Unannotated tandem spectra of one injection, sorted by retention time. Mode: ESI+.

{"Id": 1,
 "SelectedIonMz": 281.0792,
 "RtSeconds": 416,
 "msms": [[82.070, 148], [98.977, 134], [109.101, 125], [123.114, 130], [134.988, 184], [137.064, 152], [149.031, 206], [189.052, 197], [193.089, 166], [200.912, 116], [213.022, 116], [265.249, 116], [277.045, 116], [281.082, 999]]}

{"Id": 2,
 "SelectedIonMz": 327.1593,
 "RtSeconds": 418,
 "msms": [[155.085, 93], [183.080, 55], [211.077, 57], [239.071, 146], [241.048, 42], [241.084, 52], [255.067, 46], [259.101, 40], [271.099, 204], [272.100, 39], [285.110, 132], [297.111, 115], [325.124, 104], [327.161, 999]]}

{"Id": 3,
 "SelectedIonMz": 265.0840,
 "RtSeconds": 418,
 "msms": [[98.984, 114], [109.102, 90], [135.008, 99], [141.024, 274], [159.032, 198], [177.053, 242], [181.090, 166], [182.052, 96], [205.122, 105], [218.074, 291], [233.009, 105], [239.029, 108], [249.228, 99], [265.084, 999]]}

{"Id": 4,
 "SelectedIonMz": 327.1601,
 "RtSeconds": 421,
 "msms": [[183.080, 57], [211.074, 50], [217.049, 57], [225.090, 57], [239.070, 176], [241.048, 100], [242.055, 48], [259.101, 87], [271.098, 248], [272.099, 52], [285.112, 76], [295.073, 59], [297.113, 117], [327.161, 999]]}

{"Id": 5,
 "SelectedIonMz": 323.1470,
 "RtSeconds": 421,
 "msms": [[81.067, 77], [133.090, 75], [211.076, 76], [241.055, 86], [268.061, 104], [270.084, 96], [280.062, 97], [281.079, 398], [282.077, 161], [285.051, 81], [294.078, 153], [295.074, 106], [299.099, 134], [323.148, 999]]}

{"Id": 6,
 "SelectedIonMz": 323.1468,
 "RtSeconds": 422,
 "msms": [[213.061, 82], [239.075, 58], [269.064, 58], [272.069, 53], [281.082, 376], [282.086, 55], [285.106, 70], [290.080, 61], [294.076, 168], [295.078, 62], [299.089, 78], [301.096, 55], [303.072, 52], [323.149, 999]]}

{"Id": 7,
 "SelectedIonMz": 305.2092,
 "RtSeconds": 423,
 "msms": [[91.056, 151], [145.100, 105], [170.043, 101], [213.051, 97], [229.092, 166], [231.050, 95], [261.059, 118], [263.992, 97], [272.088, 103], [281.078, 116], [282.072, 114], [290.078, 105], [303.052, 129], [305.210, 999]]}

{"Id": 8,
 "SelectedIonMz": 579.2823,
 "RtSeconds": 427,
 "msms": [[166.062, 67], [232.006, 89], [249.002, 77], [251.066, 67], [323.155, 97], [343.042, 88], [349.108, 80], [349.145, 513], [350.146, 228], [353.268, 706], [354.271, 228], [562.295, 83], [577.396, 999], [579.285, 951]]}

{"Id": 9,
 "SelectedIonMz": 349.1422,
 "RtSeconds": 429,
 "msms": [[77.039, 43], [89.063, 73], [167.046, 45], [187.071, 40], [200.043, 54], [213.053, 70], [220.028, 41], [229.087, 105], [243.031, 41], [245.095, 38], [245.119, 50], [268.997, 60], [322.073, 43], [349.142, 999]]}

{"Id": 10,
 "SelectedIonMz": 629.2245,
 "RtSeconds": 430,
 "msms": [[229.086, 198], [353.124, 189], [410.089, 203], [441.194, 181], [453.145, 178], [467.169, 390], [468.175, 212], [469.180, 192], [481.143, 178], [542.207, 364], [569.208, 991], [570.207, 189], [598.215, 186], [629.218, 999]]}

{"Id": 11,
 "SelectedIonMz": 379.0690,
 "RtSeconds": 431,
 "msms": [[133.079, 196], [185.185, 192], [186.054, 324], [195.050, 162], [216.004, 790], [218.003, 324], [231.134, 196], [257.083, 414], [271.095, 440], [302.114, 175], [313.146, 999], [314.149, 371], [362.172, 179], [377.112, 196]]}

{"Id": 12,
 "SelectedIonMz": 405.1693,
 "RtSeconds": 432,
 "msms": [[159.034, 186], [183.042, 208], [243.109, 226], [295.139, 179], [305.239, 266], [334.117, 419], [335.129, 259], [336.131, 193], [373.093, 514], [394.118, 295], [403.137, 368], [403.188, 372], [403.244, 335], [405.169, 999]]}

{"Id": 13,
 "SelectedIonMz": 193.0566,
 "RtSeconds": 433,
 "msms": [[89.961, 188], [106.010, 97], [134.017, 100], [135.043, 299], [150.029, 128], [152.030, 242], [152.061, 137], [155.084, 105], [161.035, 333], [170.042, 999], [179.048, 182], [187.041, 105], [190.125, 108], [193.059, 276]]}

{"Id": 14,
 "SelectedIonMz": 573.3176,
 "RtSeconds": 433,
 "msms": [[125.054, 134], [126.061, 77], [163.149, 75], [243.170, 437], [244.064, 70], [244.171, 91], [251.065, 84], [310.105, 78], [343.031, 70], [343.164, 70], [345.240, 999], [346.241, 73], [349.142, 290], [361.067, 79]]}

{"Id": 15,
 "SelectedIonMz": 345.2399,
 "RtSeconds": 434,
 "msms": [[81.031, 885], [107.077, 126], [108.088, 117], [125.059, 255], [134.102, 117], [135.074, 129], [147.114, 120], [163.151, 117], [181.972, 129], [193.118, 113], [243.171, 999], [295.996, 113], [343.114, 205], [345.244, 517]]}

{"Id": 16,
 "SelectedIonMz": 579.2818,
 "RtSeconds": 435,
 "msms": [[212.980, 35], [230.990, 39], [249.006, 33], [251.068, 67], [321.144, 44], [323.138, 31], [341.057, 41], [349.141, 280], [350.144, 75], [353.268, 596], [354.265, 54], [577.223, 36], [577.400, 119], [579.284, 999]]}

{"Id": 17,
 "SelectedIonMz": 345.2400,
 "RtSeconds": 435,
 "msms": [[81.031, 463], [81.071, 282], [125.057, 431], [147.114, 169], [163.075, 177], [168.056, 185], [203.185, 338], [228.085, 177], [243.170, 999], [244.178, 242], [245.086, 242], [260.999, 201], [343.182, 214], [345.244, 915]]}

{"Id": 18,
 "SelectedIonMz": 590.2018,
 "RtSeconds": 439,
 "msms": [[167.069, 35], [256.059, 32], [265.081, 33], [268.057, 57], [294.075, 77], [308.089, 48], [310.108, 61], [323.114, 30], [324.123, 365], [325.125, 59], [338.103, 66], [345.243, 55], [536.153, 41], [590.203, 999]]}

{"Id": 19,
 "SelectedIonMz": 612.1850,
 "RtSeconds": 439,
 "msms": [[89.061, 128], [121.101, 62], [177.115, 73], [279.070, 65], [310.149, 62], [346.110, 66], [349.061, 75], [365.133, 62], [478.184, 82], [499.152, 89], [581.163, 65], [597.152, 65], [609.291, 87], [612.185, 999]]}

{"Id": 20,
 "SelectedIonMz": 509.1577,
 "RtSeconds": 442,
 "msms": [[83.086, 72], [163.152, 92], [229.086, 92], [251.067, 429], [252.069, 150], [265.084, 360], [267.106, 86], [269.002, 74], [269.078, 80], [281.081, 999], [282.086, 180], [299.094, 170], [371.116, 165], [507.264, 156]]}

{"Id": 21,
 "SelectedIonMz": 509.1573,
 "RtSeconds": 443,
 "msms": [[251.067, 446], [252.072, 122], [265.084, 112], [266.088, 144], [267.091, 77], [269.073, 59], [281.078, 999], [282.086, 193], [283.227, 102], [299.091, 282], [300.097, 85], [301.095, 58], [371.111, 68], [506.251, 64]]}

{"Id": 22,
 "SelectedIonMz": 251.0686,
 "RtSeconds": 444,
 "msms": [[81.071, 148], [93.071, 260], [95.086, 159], [107.084, 416], [118.920, 331], [135.116, 223], [136.930, 684], [154.940, 236], [164.964, 172], [182.972, 344], [200.984, 416], [210.973, 215], [218.997, 347], [251.070, 999]]}

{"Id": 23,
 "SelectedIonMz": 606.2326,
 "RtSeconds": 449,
 "msms": [[81.030, 212], [125.058, 300], [243.169, 243], [256.061, 125], [272.089, 128], [281.082, 135], [282.078, 194], [324.122, 156], [340.159, 272], [341.160, 129], [345.243, 408], [349.144, 941], [350.135, 142], [606.238, 999]]}

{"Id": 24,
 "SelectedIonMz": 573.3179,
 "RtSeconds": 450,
 "msms": [[81.032, 372], [125.057, 312], [133.102, 208], [183.099, 205], [243.173, 618], [310.104, 323], [338.106, 424], [343.231, 277], [345.240, 915], [346.246, 378], [349.141, 999], [570.214, 898], [571.214, 624], [571.260, 338]]}

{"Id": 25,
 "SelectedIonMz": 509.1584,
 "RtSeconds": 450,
 "msms": [[251.068, 552], [255.235, 143], [265.080, 223], [266.090, 78], [269.077, 70], [280.131, 70], [281.078, 999], [282.086, 151], [299.087, 209], [300.094, 59], [312.290, 163], [371.114, 94], [507.261, 128], [507.327, 58]]}

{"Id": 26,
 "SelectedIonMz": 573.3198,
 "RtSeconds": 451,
 "msms": [[81.031, 222], [125.056, 211], [163.147, 245], [243.173, 312], [317.217, 138], [338.101, 159], [345.241, 999], [346.242, 239], [347.243, 119], [349.141, 694], [350.156, 169], [379.072, 133], [570.219, 114], [571.220, 116]]}

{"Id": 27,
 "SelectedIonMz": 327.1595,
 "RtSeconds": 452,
 "msms": [[183.080, 78], [189.056, 58], [211.074, 88], [212.079, 67], [225.089, 59], [227.074, 55], [239.070, 369], [241.048, 208], [255.064, 138], [259.098, 83], [271.098, 429], [285.112, 327], [297.113, 239], [327.162, 999]]}

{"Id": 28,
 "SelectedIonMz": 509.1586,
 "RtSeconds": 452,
 "msms": [[195.005, 70], [203.036, 62], [251.070, 462], [265.085, 414], [267.094, 84], [269.075, 153], [270.084, 55], [280.136, 57], [281.079, 999], [282.083, 191], [299.089, 319], [300.094, 73], [313.272, 144], [507.267, 339]]}

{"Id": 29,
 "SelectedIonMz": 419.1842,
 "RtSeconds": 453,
 "msms": [[123.075, 136], [171.060, 136], [177.164, 136], [267.094, 139], [274.068, 132], [282.087, 136], [313.206, 168], [321.157, 157], [331.235, 182], [347.151, 164], [361.096, 150], [401.123, 246], [417.249, 178], [419.184, 999]]}

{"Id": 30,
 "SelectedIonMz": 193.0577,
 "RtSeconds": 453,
 "msms": [[107.055, 305], [109.097, 253], [135.045, 999], [135.077, 396], [143.026, 350], [147.052, 279], [155.085, 311], [157.064, 597], [161.035, 610], [166.049, 305], [170.042, 649], [173.028, 298], [185.054, 260], [193.061, 649]]}

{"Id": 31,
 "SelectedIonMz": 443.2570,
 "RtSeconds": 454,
 "msms": [[81.069, 245], [98.985, 218], [123.113, 153], [137.058, 134], [149.087, 191], [155.011, 731], [172.037, 172], [183.044, 999], [184.047, 142], [217.048, 138], [369.099, 145], [380.216, 149], [406.126, 149], [428.319, 157]]}

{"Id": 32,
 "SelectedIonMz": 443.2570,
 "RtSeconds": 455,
 "msms": [[119.089, 182], [147.117, 124], [148.998, 112], [155.011, 154], [183.043, 999], [243.213, 139], [259.126, 115], [261.223, 257], [355.163, 112], [405.251, 109], [426.759, 139], [428.685, 118], [441.122, 115], [441.307, 200]]}

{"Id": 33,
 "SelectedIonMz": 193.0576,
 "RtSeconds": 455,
 "msms": [[99.910, 110], [128.063, 167], [133.064, 124], [134.022, 139], [135.043, 252], [161.036, 572], [164.115, 149], [169.018, 132], [170.042, 999], [171.049, 192], [177.028, 132], [178.058, 139], [179.045, 252], [184.055, 156]]}

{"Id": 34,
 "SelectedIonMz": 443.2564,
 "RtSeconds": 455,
 "msms": [[137.059, 316], [155.013, 639], [173.029, 186], [183.047, 999], [184.052, 308], [235.066, 229], [244.225, 166], [261.223, 340], [355.205, 170], [402.752, 166], [403.187, 280], [407.126, 174], [427.083, 190], [441.228, 521]]}

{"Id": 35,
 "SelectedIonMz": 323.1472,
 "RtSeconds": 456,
 "msms": [[155.084, 137], [168.057, 61], [188.042, 59], [211.074, 74], [229.085, 78], [243.105, 66], [263.069, 61], [281.082, 535], [282.079, 95], [294.073, 160], [297.124, 83], [299.093, 87], [321.067, 178], [323.149, 999]]}

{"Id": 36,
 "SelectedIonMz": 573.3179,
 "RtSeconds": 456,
 "msms": [[81.031, 171], [119.084, 112], [125.057, 200], [225.082, 81], [243.170, 325], [251.072, 117], [259.092, 99], [313.114, 104], [327.171, 93], [345.243, 999], [346.250, 311], [349.138, 299], [371.266, 93], [571.222, 199]]}

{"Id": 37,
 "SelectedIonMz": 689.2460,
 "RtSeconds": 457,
 "msms": [[455.170, 103], [483.166, 122], [484.173, 83], [527.160, 111], [539.186, 126], [570.178, 82], [602.242, 102], [615.204, 244], [616.212, 79], [643.204, 999], [644.206, 571], [645.208, 330], [646.203, 74], [689.245, 181]]}

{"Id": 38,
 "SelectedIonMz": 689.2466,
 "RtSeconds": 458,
 "msms": [[455.170, 242], [483.165, 302], [484.169, 150], [523.163, 160], [527.161, 216], [539.191, 296], [602.240, 208], [603.238, 121], [615.211, 301], [643.204, 999], [644.208, 683], [645.209, 314], [646.212, 121], [689.254, 187]]}

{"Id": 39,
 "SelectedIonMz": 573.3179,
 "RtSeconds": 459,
 "msms": [[81.032, 238], [123.116, 163], [125.058, 448], [243.170, 385], [244.173, 134], [251.069, 101], [302.079, 91], [313.151, 114], [345.242, 999], [346.250, 295], [349.139, 282], [571.134, 103], [571.269, 95], [571.344, 125]]}

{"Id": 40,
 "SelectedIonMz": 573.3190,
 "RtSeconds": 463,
 "msms": [[81.031, 198], [125.058, 367], [163.150, 100], [167.011, 83], [229.093, 93], [243.174, 472], [244.181, 123], [261.181, 100], [327.220, 96], [345.242, 999], [346.247, 163], [349.147, 273], [438.058, 85], [571.271, 108]]}

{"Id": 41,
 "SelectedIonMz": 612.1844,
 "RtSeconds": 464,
 "msms": [[299.168, 84], [308.092, 112], [323.116, 98], [324.129, 110], [349.137, 115], [381.088, 115], [396.135, 87], [464.113, 100], [505.220, 84], [539.224, 96], [565.305, 219], [566.287, 103], [609.270, 124], [612.185, 999]]}

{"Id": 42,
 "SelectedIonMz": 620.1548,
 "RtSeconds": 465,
 "msms": [[123.038, 106], [338.103, 94], [361.235, 124], [362.098, 111], [431.239, 118], [456.101, 114], [472.103, 394], [473.101, 254], [474.103, 113], [500.102, 118], [540.003, 106], [592.166, 213], [602.143, 94], [620.157, 999]]}

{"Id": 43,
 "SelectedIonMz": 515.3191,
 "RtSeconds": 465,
 "msms": [[123.039, 38], [181.082, 40], [194.087, 35], [199.091, 31], [207.107, 34], [229.080, 39], [237.042, 30], [259.092, 166], [377.239, 32], [379.126, 34], [409.182, 39], [512.218, 30], [513.353, 45], [515.320, 999]]}

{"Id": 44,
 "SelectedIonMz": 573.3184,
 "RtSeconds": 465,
 "msms": [[81.032, 250], [125.058, 666], [163.149, 86], [183.101, 169], [225.042, 81], [229.088, 91], [243.170, 312], [327.294, 155], [345.239, 999], [346.238, 357], [349.140, 695], [390.112, 90], [516.319, 98], [570.277, 81]]}

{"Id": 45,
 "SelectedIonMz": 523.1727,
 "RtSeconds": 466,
 "msms": [[151.035, 83], [265.085, 999], [266.039, 74], [267.100, 313], [268.103, 133], [269.093, 75], [281.076, 609], [371.312, 74], [372.104, 156], [387.988, 84], [389.121, 97], [425.071, 81], [498.497, 79], [521.322, 133]]}

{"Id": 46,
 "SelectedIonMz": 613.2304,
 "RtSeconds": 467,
 "msms": [[229.083, 209], [409.252, 257], [465.137, 198], [470.104, 243], [481.152, 243], [539.192, 359], [541.202, 280], [565.295, 246], [567.340, 202], [585.235, 965], [586.243, 322], [587.250, 212], [611.276, 205], [613.231, 999]]}

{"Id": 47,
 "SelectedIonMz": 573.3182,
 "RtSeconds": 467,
 "msms": [[81.032, 406], [125.058, 230], [237.140, 81], [243.170, 301], [244.169, 104], [327.292, 144], [343.070, 81], [345.240, 999], [346.240, 184], [347.291, 103], [349.058, 91], [349.138, 386], [515.315, 91], [571.157, 103]]}

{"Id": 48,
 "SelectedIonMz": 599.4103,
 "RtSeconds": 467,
 "msms": [[133.106, 253], [147.078, 260], [165.090, 260], [173.094, 223], [197.133, 361], [221.154, 570], [223.089, 287], [243.175, 250], [273.074, 226], [345.240, 807], [367.280, 219], [507.339, 226], [597.236, 786], [599.418, 999]]}

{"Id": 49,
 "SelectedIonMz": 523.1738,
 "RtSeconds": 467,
 "msms": [[99.081, 105], [222.957, 83], [265.084, 999], [266.082, 155], [267.098, 263], [268.097, 133], [281.077, 404], [282.088, 83], [285.112, 90], [301.020, 78], [303.055, 73], [403.101, 73], [463.163, 73], [507.495, 78]]}

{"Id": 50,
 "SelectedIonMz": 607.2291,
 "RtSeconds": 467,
 "msms": [[81.032, 108], [125.057, 254], [234.037, 139], [274.073, 200], [282.079, 261], [337.139, 146], [338.133, 155], [345.236, 290], [346.243, 224], [349.140, 999], [350.138, 344], [363.181, 115], [395.049, 113], [486.138, 111]]}

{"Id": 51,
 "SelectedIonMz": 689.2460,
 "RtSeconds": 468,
 "msms": [[400.154, 213], [428.183, 164], [429.193, 271], [501.175, 206], [557.242, 191], [558.244, 219], [585.234, 237], [586.237, 162], [602.236, 606], [603.244, 375], [604.236, 212], [643.242, 170], [646.250, 166], [689.248, 999]]}

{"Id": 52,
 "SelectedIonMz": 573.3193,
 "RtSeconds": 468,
 "msms": [[81.032, 404], [125.057, 399], [167.031, 120], [203.181, 261], [229.088, 216], [243.171, 454], [261.179, 138], [319.219, 130], [345.240, 999], [346.239, 462], [347.247, 123], [349.146, 571], [571.114, 141], [571.234, 232]]}

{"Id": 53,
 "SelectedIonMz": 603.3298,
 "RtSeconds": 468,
 "msms": [[81.030, 212], [125.060, 264], [183.102, 189], [221.153, 267], [229.085, 336], [243.171, 310], [281.078, 569], [345.237, 864], [346.244, 310], [349.141, 999], [386.111, 217], [483.155, 285], [491.145, 254], [600.419, 432]]}

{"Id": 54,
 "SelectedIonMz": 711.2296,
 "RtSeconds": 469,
 "msms": [[251.076, 90], [399.151, 86], [400.160, 159], [413.155, 143], [414.170, 84], [442.162, 161], [443.172, 84], [539.198, 89], [585.235, 999], [586.240, 583], [587.235, 163], [588.233, 130], [707.456, 150], [711.234, 226]]}

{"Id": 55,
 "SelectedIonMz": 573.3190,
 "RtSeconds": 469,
 "msms": [[81.032, 285], [125.057, 377], [243.071, 110], [243.172, 571], [244.177, 184], [245.175, 117], [259.049, 127], [262.191, 125], [271.119, 110], [273.108, 110], [345.241, 999], [346.234, 273], [349.141, 296], [456.949, 155]]}

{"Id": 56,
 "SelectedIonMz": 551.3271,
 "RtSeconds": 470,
 "msms": [[142.067, 132], [167.073, 88], [182.096, 209], [184.112, 109], [194.095, 160], [198.128, 108], [200.107, 166], [212.107, 225], [213.113, 75], [250.157, 185], [268.171, 999], [269.175, 175], [321.247, 66], [533.318, 91]]}

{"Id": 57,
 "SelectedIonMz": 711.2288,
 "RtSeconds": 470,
 "msms": [[237.117, 135], [244.064, 164], [253.087, 124], [400.152, 170], [413.985, 129], [418.913, 127], [442.156, 140], [456.201, 245], [491.197, 175], [585.238, 999], [586.236, 530], [588.155, 129], [709.338, 143], [711.232, 304]]}

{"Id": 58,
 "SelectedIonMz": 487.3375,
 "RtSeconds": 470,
 "msms": [[186.830, 58], [245.139, 56], [259.099, 494], [260.097, 49], [272.071, 56], [285.131, 45], [332.239, 45], [371.103, 50], [373.125, 74], [381.111, 57], [451.328, 74], [478.252, 50], [485.115, 48], [487.338, 999]]}

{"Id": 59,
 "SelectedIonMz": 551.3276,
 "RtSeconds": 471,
 "msms": [[142.063, 119], [182.096, 144], [194.098, 70], [198.131, 134], [200.107, 190], [212.106, 234], [250.161, 285], [268.170, 999], [269.173, 245], [403.143, 77], [445.270, 84], [463.274, 71], [533.316, 236], [551.334, 83]]}

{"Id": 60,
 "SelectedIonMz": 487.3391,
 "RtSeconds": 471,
 "msms": [[101.057, 29], [177.132, 34], [189.056, 64], [201.056, 28], [243.101, 45], [245.118, 67], [257.068, 67], [259.095, 216], [260.099, 35], [261.191, 43], [379.121, 30], [473.335, 35], [485.321, 47], [487.339, 999]]}

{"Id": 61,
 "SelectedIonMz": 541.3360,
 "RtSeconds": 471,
 "msms": [[229.084, 23], [236.069, 24], [244.063, 36], [272.053, 104], [281.078, 318], [282.084, 29], [299.089, 98], [330.115, 24], [331.046, 33], [349.059, 62], [523.220, 27], [538.324, 24], [539.285, 28], [541.335, 999]]}

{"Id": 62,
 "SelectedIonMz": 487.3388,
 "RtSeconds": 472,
 "msms": [[191.073, 103], [213.054, 154], [215.124, 111], [229.049, 242], [229.086, 145], [230.087, 122], [245.109, 182], [250.206, 103], [259.093, 708], [260.104, 118], [266.078, 103], [379.113, 148], [485.240, 246], [487.340, 999]]}

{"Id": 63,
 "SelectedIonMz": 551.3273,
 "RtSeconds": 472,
 "msms": [[124.081, 283], [165.053, 170], [195.102, 149], [198.124, 142], [212.101, 266], [250.156, 241], [268.169, 999], [295.206, 170], [321.144, 209], [403.139, 177], [419.231, 152], [534.332, 149], [536.747, 159], [549.257, 159]]}

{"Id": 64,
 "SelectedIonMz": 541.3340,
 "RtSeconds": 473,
 "msms": [[133.104, 23], [165.056, 32], [229.056, 25], [234.125, 21], [244.053, 32], [252.173, 37], [272.059, 128], [273.062, 47], [281.079, 511], [282.077, 113], [299.090, 117], [493.212, 23], [539.339, 29], [541.334, 999]]}

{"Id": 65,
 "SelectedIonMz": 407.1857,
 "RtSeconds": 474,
 "msms": [[165.018, 420], [189.126, 91], [229.084, 84], [295.066, 94], [296.074, 102], [297.063, 66], [303.091, 89], [333.111, 96], [351.124, 351], [353.139, 304], [387.165, 76], [394.129, 108], [405.230, 88], [407.189, 999]]}

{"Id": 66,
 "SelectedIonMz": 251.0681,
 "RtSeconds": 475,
 "msms": [[112.984, 59], [118.922, 70], [121.103, 76], [137.056, 61], [142.962, 59], [145.053, 63], [183.019, 65], [195.061, 66], [210.035, 104], [233.132, 68], [238.088, 74], [240.002, 57], [240.043, 55], [251.069, 999]]}

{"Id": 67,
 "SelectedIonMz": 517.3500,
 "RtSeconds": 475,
 "msms": [[109.100, 75], [196.949, 30], [201.056, 51], [204.992, 30], [217.097, 35], [235.133, 30], [259.096, 193], [301.116, 32], [339.312, 47], [379.120, 32], [388.221, 35], [401.116, 32], [495.028, 39], [517.351, 999]]}

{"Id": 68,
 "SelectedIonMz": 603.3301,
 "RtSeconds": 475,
 "msms": [[81.030, 286], [125.059, 621], [243.172, 289], [279.119, 220], [282.082, 303], [341.295, 223], [345.168, 192], [345.243, 999], [346.244, 303], [349.143, 521], [370.090, 218], [557.237, 183], [600.409, 292], [601.417, 195]]}

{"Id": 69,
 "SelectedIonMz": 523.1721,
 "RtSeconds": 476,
 "msms": [[229.087, 144], [255.051, 93], [259.093, 85], [265.085, 999], [266.085, 193], [267.094, 115], [268.100, 105], [281.076, 531], [350.656, 85], [386.107, 72], [401.118, 113], [402.088, 82], [494.263, 69], [498.495, 82]]}

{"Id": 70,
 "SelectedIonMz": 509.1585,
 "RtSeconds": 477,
 "msms": [[118.923, 64], [170.980, 268], [227.003, 78], [245.021, 76], [251.068, 269], [263.025, 126], [265.088, 153], [281.079, 666], [282.081, 171], [299.089, 142], [461.206, 102], [507.245, 999], [507.303, 65], [507.345, 66]]}

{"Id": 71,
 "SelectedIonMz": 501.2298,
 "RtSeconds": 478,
 "msms": [[118.920, 104], [164.962, 151], [182.974, 195], [200.982, 375], [218.992, 198], [238.998, 112], [259.098, 176], [319.193, 145], [337.209, 300], [338.205, 98], [473.196, 311], [474.207, 146], [499.349, 98], [501.231, 999]]}

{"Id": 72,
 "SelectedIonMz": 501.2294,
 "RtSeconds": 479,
 "msms": [[164.964, 346], [182.972, 350], [200.981, 199], [218.995, 124], [220.990, 172], [239.003, 92], [259.097, 187], [319.194, 191], [337.207, 254], [445.199, 136], [473.200, 188], [483.221, 89], [499.345, 86], [501.231, 999]]}

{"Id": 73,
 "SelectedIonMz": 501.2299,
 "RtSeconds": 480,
 "msms": [[118.920, 129], [136.931, 151], [164.962, 192], [182.973, 231], [200.987, 130], [218.995, 115], [236.153, 228], [257.008, 143], [299.092, 89], [319.197, 130], [337.205, 321], [441.214, 79], [473.211, 87], [501.231, 999]]}

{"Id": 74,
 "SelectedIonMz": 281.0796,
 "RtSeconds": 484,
 "msms": [[115.075, 94], [139.113, 109], [157.041, 118], [161.133, 97], [190.968, 115], [209.074, 97], [228.143, 118], [239.223, 109], [241.154, 156], [243.061, 118], [256.967, 106], [261.112, 109], [265.258, 97], [281.083, 999]]}

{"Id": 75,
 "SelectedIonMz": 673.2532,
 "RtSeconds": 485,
 "msms": [[229.094, 210], [338.106, 210], [345.241, 349], [349.142, 999], [468.175, 281], [567.190, 201], [595.216, 384], [596.223, 230], [613.220, 378], [614.230, 222], [655.246, 561], [656.250, 541], [670.310, 263], [673.256, 745]]}

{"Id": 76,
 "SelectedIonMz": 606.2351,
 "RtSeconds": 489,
 "msms": [[243.169, 164], [258.077, 93], [262.234, 96], [272.087, 124], [318.187, 106], [340.155, 150], [345.239, 300], [346.273, 999], [347.273, 172], [349.143, 428], [375.258, 241], [492.810, 90], [501.229, 131], [606.234, 688]]}

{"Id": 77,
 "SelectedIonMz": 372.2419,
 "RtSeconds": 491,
 "msms": [[81.069, 75], [104.070, 68], [131.003, 79], [142.160, 215], [143.159, 90], [149.011, 118], [243.202, 70], [261.222, 137], [317.181, 241], [318.191, 75], [335.192, 174], [336.203, 69], [370.365, 447], [372.242, 999]]}

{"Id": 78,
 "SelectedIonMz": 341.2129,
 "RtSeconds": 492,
 "msms": [[95.047, 43], [121.105, 47], [123.044, 202], [167.067, 67], [172.015, 42], [189.048, 49], [189.173, 49], [243.167, 44], [251.116, 47], [265.107, 66], [279.104, 52], [325.097, 65], [339.178, 84], [341.212, 999]]}

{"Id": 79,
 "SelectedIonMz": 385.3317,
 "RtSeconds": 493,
 "msms": [[95.087, 79], [109.100, 79], [137.055, 41], [155.038, 40], [209.075, 43], [213.054, 47], [229.081, 45], [243.184, 46], [273.086, 41], [331.085, 59], [345.238, 119], [364.137, 41], [367.340, 56], [385.329, 999]]}

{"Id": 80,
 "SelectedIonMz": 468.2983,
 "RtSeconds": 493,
 "msms": [[81.070, 78], [89.060, 158], [98.983, 110], [184.047, 54], [189.057, 66], [201.049, 63], [202.055, 47], [229.092, 62], [316.729, 46], [339.280, 56], [429.306, 60], [457.308, 121], [465.781, 51], [468.298, 999]]}

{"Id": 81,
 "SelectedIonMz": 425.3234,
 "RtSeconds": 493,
 "msms": [[89.060, 126], [119.088, 317], [192.176, 111], [204.179, 116], [217.199, 196], [272.065, 121], [306.109, 131], [317.185, 108], [325.033, 108], [405.131, 111], [408.276, 148], [409.303, 179], [423.363, 340], [425.323, 999]]}

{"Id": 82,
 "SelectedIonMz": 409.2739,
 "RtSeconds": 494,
 "msms": [[79.058, 282], [95.050, 286], [97.066, 410], [133.099, 320], [145.100, 324], [151.074, 440], [165.022, 303], [183.113, 282], [187.115, 359], [187.143, 286], [221.153, 615], [228.186, 286], [259.174, 324], [409.276, 999]]}

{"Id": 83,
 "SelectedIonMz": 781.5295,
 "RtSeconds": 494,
 "msms": [[230.093, 12], [281.084, 8], [411.183, 9], [423.664, 8], [427.055, 8], [448.023, 8], [485.255, 18], [492.968, 8], [501.228, 13], [507.161, 9], [716.409, 9], [777.591, 15], [778.576, 10], [781.528, 999]]}

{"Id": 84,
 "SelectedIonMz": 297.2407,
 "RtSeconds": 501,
 "msms": [[147.046, 64], [166.074, 56], [171.040, 70], [175.038, 233], [176.083, 57], [186.926, 64], [197.041, 53], [229.085, 57], [241.017, 62], [242.047, 67], [274.055, 92], [274.079, 82], [283.091, 118], [297.241, 999]]}

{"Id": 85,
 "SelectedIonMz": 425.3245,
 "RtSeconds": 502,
 "msms": [[95.085, 120], [109.101, 240], [119.087, 175], [135.091, 129], [177.123, 117], [205.161, 112], [219.174, 123], [229.086, 137], [231.086, 115], [287.074, 189], [367.299, 155], [423.275, 155], [423.366, 315], [425.323, 999]]}

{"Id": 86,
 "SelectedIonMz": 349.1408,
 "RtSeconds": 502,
 "msms": [[81.070, 80], [132.052, 61], [139.004, 85], [175.037, 61], [179.068, 69], [181.127, 63], [229.093, 67], [237.120, 63], [271.095, 61], [289.215, 61], [308.963, 61], [316.160, 61], [320.008, 78], [349.144, 999]]}

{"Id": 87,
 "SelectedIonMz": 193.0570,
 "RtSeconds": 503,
 "msms": [[97.031, 270], [109.097, 165], [124.035, 206], [129.070, 141], [140.057, 135], [141.023, 241], [152.034, 259], [157.050, 247], [161.035, 999], [169.050, 241], [170.041, 735], [177.056, 165], [179.046, 688], [185.059, 270]]}

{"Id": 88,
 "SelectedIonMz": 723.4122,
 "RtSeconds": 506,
 "msms": [[86.099, 50], [120.080, 305], [137.134, 83], [180.174, 45], [222.222, 999], [223.225, 132], [236.109, 61], [265.085, 59], [267.246, 78], [270.112, 55], [277.229, 113], [417.181, 66], [570.259, 86], [723.412, 784]]}

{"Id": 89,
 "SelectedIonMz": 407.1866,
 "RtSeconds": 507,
 "msms": [[153.018, 204], [173.061, 42], [177.014, 69], [177.057, 50], [179.035, 79], [195.079, 38], [199.110, 54], [213.090, 42], [219.065, 984], [220.068, 86], [245.077, 37], [333.115, 102], [351.124, 211], [407.188, 999]]}

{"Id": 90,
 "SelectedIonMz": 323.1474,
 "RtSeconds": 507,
 "msms": [[125.044, 158], [133.102, 125], [182.067, 131], [211.018, 125], [239.068, 191], [252.019, 140], [260.842, 128], [281.080, 999], [282.079, 406], [282.107, 179], [299.089, 331], [301.121, 152], [321.248, 489], [323.150, 900]]}

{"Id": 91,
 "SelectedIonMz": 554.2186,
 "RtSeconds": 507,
 "msms": [[123.041, 79], [215.058, 87], [268.169, 65], [308.050, 92], [310.106, 297], [329.208, 77], [338.104, 524], [339.111, 279], [379.130, 67], [403.113, 74], [449.140, 71], [551.337, 67], [552.253, 63], [554.223, 999]]}

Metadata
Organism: Citrus sinensis
Instrument: maXis 4G
Study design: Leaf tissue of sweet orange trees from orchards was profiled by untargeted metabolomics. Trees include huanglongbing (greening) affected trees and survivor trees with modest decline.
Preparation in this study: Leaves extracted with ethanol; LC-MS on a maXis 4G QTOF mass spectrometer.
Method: maXis 4G LC-MS
Extract: ethanol
Material: leaf
Dataset: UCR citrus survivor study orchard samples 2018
